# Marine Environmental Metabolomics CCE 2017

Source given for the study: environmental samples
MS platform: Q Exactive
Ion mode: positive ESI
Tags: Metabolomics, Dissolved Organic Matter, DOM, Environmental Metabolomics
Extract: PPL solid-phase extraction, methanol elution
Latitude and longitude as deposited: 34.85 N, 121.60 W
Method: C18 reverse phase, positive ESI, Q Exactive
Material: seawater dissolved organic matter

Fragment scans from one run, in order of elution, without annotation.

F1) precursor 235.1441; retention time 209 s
strong (>30%): 203.1179 235.1442
medium (5-30%): 217.1344
weak (<5%): 124.0761 146.0840 161.0960 175.1235 188.0943 189.0899 190.1225

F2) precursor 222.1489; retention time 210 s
strong (>30%): 222.1490
medium (5-30%): 99.0440 106.0652 108.0808 122.0964 150.0914 176.1064 179.1067 194.1538 204.1384

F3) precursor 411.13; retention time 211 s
strong (>30%): 301.1070 329.1016 329.1387 347.1141 347.1517 375.1042 375.1501 393.1148 393.1700 411.1313

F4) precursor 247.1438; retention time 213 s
strong (>30%): 229.1339 247.1443
medium (5-30%): 201.1393
weak (<5%): 173.0954 186.1154 201.0913 203.1541 214.1103 229.0607 229.0966

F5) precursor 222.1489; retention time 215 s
strong (>30%): 222.1491
medium (5-30%): 99.0441 106.0652 108.0808 122.0965 150.0915 179.1066 194.1541 204.1018 204.1384

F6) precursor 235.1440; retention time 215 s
strong (>30%): 203.1180 235.1449
medium (5-30%): 217.1358
weak (<5%): 146.0838 147.0804 161.0958 175.1244 189.0897 217.0610 217.0976

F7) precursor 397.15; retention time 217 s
strong (>30%): 227.1067 269.1171 287.1280 297.1118 315.1226 333.0969 333.1347 361.1307 379.1445 397.1511

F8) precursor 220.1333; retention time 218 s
strong (>30%): 160.1122 220.1334
medium (5-30%): 117.0698 128.0706
weak (<5%): 91.0540 143.0856 188.1070 192.0149 192.1016 202.1226

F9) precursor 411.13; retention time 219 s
strong (>30%): 184.0731 269.1149 301.1071 329.1024 347.1121 365.1241 375.1016 393.1208 393.1687 411.1286

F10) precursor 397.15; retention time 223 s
strong (>30%): 227.1076 269.1172 287.1278 315.1226 333.0971 333.1338 343.1183 361.1303 379.1433 397.1507

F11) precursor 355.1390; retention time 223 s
strong (>30%): 203.1066 227.1064 231.1019 245.1171 273.1121 291.1232 309.1356 319.1185 337.1309 355.1379

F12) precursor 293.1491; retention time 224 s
strong (>30%): 204.1384 248.1279 276.1226 293.1495
medium (5-30%): 176.1069 202.1226 230.1175 247.1431 261.1234 275.1375

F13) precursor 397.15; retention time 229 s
strong (>30%): 227.1068 269.1175 273.1121 287.1277 315.1224 333.1340 343.1183 361.1300 379.1424 397.1460

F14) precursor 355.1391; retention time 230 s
strong (>30%): 189.0912 203.1067 231.1005 245.1173 265.0335 273.1121 291.1230 301.1068 319.1185 337.1318

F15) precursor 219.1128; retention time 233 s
strong (>30%): 159.0917 160.0757 177.1023
medium (5-30%): 132.0807 201.1024 201.1389 219.1139
weak (<5%): 130.0652 132.0445 202.0860

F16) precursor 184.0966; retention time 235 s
strong (>30%): 124.0757 138.0913 166.0861 184.0968
medium (5-30%): 110.0601 122.0965
weak (<5%): 95.0855 96.0808 156.1017 166.1228

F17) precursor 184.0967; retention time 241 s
strong (>30%): 124.0757 184.0971
medium (5-30%): 110.0600 138.0913 166.0862 166.1226
weak (<5%): 96.0807 122.0964 138.0377 166.0322

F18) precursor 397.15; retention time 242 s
strong (>30%): 227.1068 269.1171 273.1120 287.1271 315.1222 333.1337 351.1473 361.1298 379.1406 397.1486

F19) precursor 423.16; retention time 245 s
strong (>30%): 313.1071 313.1432 341.1399 359.1099 359.1517 369.1342 377.1189 387.1487 405.1205 405.1640

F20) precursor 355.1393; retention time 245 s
strong (>30%): 203.1067 231.1013 245.1170 263.1266 273.1122 291.1229 309.1339 319.1179 337.1290 355.1404

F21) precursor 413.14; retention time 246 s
strong (>30%): 215.1073 257.1175 285.1121 303.1227 313.1067 331.1175 331.1546 349.1290 377.1200 395.1295

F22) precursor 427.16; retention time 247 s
strong (>30%): 201.0910 299.1278 317.1382 327.1221 345.1342 363.1010 363.1456 373.1282 391.1396 409.1528

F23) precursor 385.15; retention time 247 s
strong (>30%): 86.0966 116.0705 257.1177 275.1274 285.1118 303.1223 321.1337 331.1176 349.1289 367.1371

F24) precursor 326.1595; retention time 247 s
strong (>30%): 280.1539 326.1595
medium (5-30%): 80.0497 95.0855 161.0962 166.0862 175.1119 207.1382 262.1438 308.1125

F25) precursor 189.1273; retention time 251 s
strong (>30%): 171.1169 189.1272
medium (5-30%): 105.0699 119.0856 145.1012 147.0806 147.1169 156.0936 159.1169 171.0919

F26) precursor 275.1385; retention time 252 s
strong (>30%): 228.0893 229.0982 242.1049 257.1286 275.1389
medium (5-30%): 200.0944 212.1071 229.1331 231.1133 257.0910

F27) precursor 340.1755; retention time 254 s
strong (>30%): 294.1694 340.1758
medium (5-30%): 88.0394 94.0652 154.0863 248.0914 266.1022 304.1199 322.1302 322.1659

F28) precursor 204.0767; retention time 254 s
strong (>30%): 160.0870
medium (5-30%): 103.0542 158.0714 162.0550 204.0782
weak (<5%): 118.0652 121.0648 130.0652 133.0762 190.0498

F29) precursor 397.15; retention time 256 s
strong (>30%): 269.1174 273.1122 287.1277 315.1225 333.1335 343.1183 351.1453 361.1291 379.1380 397.1442

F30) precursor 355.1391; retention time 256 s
strong (>30%): 199.1121 203.1066 217.1225 231.1016 245.1169 273.1121 291.1227 309.1340 319.1179 337.1291

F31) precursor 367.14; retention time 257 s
strong (>30%): 322.1395
medium (5-30%): 162.1028 188.0818 278.1495 303.1228 349.1323
weak (<5%): 257.1160 285.1115 321.1343 331.1184

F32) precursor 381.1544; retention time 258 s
strong (>30%): 215.1066 229.1223 257.1172 271.1326 299.1276 317.1387 335.1507 345.1340 363.1466 381.1568

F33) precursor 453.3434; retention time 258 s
strong (>30%): 209.1649 322.2485 435.3332 453.3436
medium (5-30%): 96.0807 113.1074 114.0914 226.1920 228.1594 435.1769

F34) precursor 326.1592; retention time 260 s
strong (>30%): 95.0855 175.1118 203.1066 280.1539 326.1596
medium (5-30%): 161.0961 193.1223 202.1225 248.1281 308.1487

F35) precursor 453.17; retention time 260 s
strong (>30%): 109.0648 283.1333 311.1272 353.1378 371.1504 389.1653 417.1600 435.1740 435.3308 447.3436

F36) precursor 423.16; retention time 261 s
strong (>30%): 223.0930 253.1232 295.1321 313.1429 341.1390 359.1103 359.1516 377.1655 387.1454 405.1601

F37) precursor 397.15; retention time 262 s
strong (>30%): 245.1171 269.1172 271.1328 273.1123 287.1277 315.1223 333.1336 351.1462 361.1293 379.1385

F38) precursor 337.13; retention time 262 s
strong (>30%): 227.1066 245.1165 273.1126 273.1483 291.1238 301.1074 301.1434 319.1197 319.1577 337.1297

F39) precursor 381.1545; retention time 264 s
strong (>30%): 253.1223 257.1178 271.1329 299.1277 317.1385 327.1229 335.1506 345.1344 363.1464 381.1562

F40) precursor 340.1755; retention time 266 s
strong (>30%): 95.0855 294.1692 340.1762
medium (5-30%): 88.0394 155.1067 166.0862 216.1382 280.1544 322.1306 322.1657

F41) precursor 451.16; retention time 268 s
strong (>30%): 109.0650 295.1325 323.1285 341.1385 359.1503 369.1314 387.1426 415.1339 433.1473 451.1552

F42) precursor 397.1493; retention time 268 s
strong (>30%): 241.1225 269.1172 273.1122 287.1274 315.1223 315.1594 333.1335 343.1180 361.1292 379.1356

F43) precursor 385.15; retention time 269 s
strong (>30%): 233.1168 257.1172 261.1125 275.1275 285.1118 303.1224 321.1332 331.1169 349.1286 367.1358

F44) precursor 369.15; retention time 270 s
strong (>30%): 217.1218 241.1223 245.1168 259.1323 287.1275 305.1018 305.1383 315.1222 333.1337 351.1433

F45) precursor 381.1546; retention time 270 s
strong (>30%): 215.1066 229.1224 257.1173 271.1328 299.1277 317.1388 335.1496 345.1339 363.1436 381.1555

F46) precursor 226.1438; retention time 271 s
strong (>30%): 121.1012 166.1227 208.1333 226.1434
medium (5-30%): 79.0544 93.0699 107.0856 131.0856 148.1123 149.0962

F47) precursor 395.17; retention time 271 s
strong (>30%): 303.1223 313.1062 313.1430 331.1180 331.1550 349.1286 359.1500 377.1240 377.1624 395.1736

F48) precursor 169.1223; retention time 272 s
strong (>30%): 109.1012 111.0804 127.1117
medium (5-30%): 169.1223
weak (<5%): 81.0700 83.0856 93.0699 109.0648 123.0803 151.1118

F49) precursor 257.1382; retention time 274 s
strong (>30%): 119.0856 137.0962 165.0911 183.1017 207.1018 221.1174
medium (5-30%): 133.1012 147.0806 161.0963 179.1068

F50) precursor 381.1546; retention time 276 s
strong (>30%): 229.1225 257.1169 271.1326 289.1435 299.1275 317.1386 335.1494 345.1340 363.1444 381.1557

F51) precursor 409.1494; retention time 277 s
strong (>30%): 255.1382 299.1274 317.1385 327.1228 327.1594 345.1346 363.1447 373.1246 373.1728 391.1349

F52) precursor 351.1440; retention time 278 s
strong (>30%): 199.1122 241.1226 259.1325 269.1172 287.1278 305.1396 315.1227 333.1345 351.1454
medium (5-30%): 227.1066

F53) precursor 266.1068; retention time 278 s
strong (>30%): 182.0496 266.1068
medium (5-30%): 231.0700 248.0963
weak (<5%): 134.0461 165.0231 194.0494 200.0932 205.0541

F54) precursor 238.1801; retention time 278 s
strong (>30%): 119.0856 161.1326 238.1802
medium (5-30%): 93.0699 105.0699 107.0855 133.1012 175.1482 203.1432 221.1537

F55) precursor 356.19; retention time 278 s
strong (>30%): 208.1194 250.1299 324.1670 356.1919
medium (5-30%): 275.1273 293.1377 303.1212 321.1324 339.1432
weak (<5%): 181.0722

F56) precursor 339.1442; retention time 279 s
strong (>30%): 187.1121 215.1070 229.1225 247.1323 257.1172 275.1279 293.1389 303.1227 321.1348 339.1443

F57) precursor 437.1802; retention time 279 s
strong (>30%): 309.1482 327.1230 355.1167 355.1543 373.1219 373.1701 391.1348 401.1651 419.1325 419.1796

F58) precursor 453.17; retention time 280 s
strong (>30%): 109.0649 287.1270 343.1556 353.1390 371.1495 389.1633 407.1769 417.1558 435.1696 447.3477

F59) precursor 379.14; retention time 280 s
strong (>30%): 269.1172 287.1279 297.1122 315.1227 315.1589 333.1331 343.1553 361.1294 361.1680 379.1384

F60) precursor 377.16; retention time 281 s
strong (>30%): 313.1434 331.1552 341.1396 359.1524 377.1626
medium (5-30%): 157.1014 225.1282 267.1374 285.1486 295.1322
